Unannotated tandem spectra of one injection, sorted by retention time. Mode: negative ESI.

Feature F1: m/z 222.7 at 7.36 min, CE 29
178.9 100
208.7 30
178.2 25
204.8 8
209.5 8
199.8 7
223.0 6
182.6 4
195.2 2
152.1 2
191.3 2
202.1 2

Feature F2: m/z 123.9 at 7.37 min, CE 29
61.6 100
79.5 81
123.9 27
104.7 7
103.8 5
105.6 4
91.9 3

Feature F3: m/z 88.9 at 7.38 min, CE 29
88.8 100
88.0 13

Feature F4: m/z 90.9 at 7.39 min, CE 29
90.7 100
72.9 1

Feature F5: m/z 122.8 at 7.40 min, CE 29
122.9 100
104.1 7
77.9 7
93.7 6
59.8 4
58.8 3
105.0 2
80.1 1

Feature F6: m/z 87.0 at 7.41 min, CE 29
86.8 100
85.9 13

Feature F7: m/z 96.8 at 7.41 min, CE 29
96.6 100
52.7 3

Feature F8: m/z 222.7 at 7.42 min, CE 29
178.7 100
208.8 20
199.9 10
210.9 9
223.0 9
204.7 5
194.9 2
207.3 2

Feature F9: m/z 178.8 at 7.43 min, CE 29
134.8 100
160.9 20
134.0 10
142.9 7
118.8 3
88.8 3
116.8 3
179.1 2

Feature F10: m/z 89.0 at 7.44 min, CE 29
88.8 100
87.9 12

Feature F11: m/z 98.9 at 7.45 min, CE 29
98.8 100
54.7 3

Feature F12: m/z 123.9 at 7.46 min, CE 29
61.7 100
79.6 63
123.8 20
104.8 5
78.6 4
59.9 2
104.0 2

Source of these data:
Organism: Nicotiana tabacum
Preparation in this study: Lyophilized leaf (6 mg) extracted in methanol with recovery standards on a MicroLab STAR system; split for LC and GC. LC-MS on Thermo LTQ in positive and negative ion modes.
Sample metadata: material: leaf; strain: White Burley; method: LC-MS negative ion mode, Thermo LTQ
Data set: M-CMV infected Nicotiana tabacum
Repository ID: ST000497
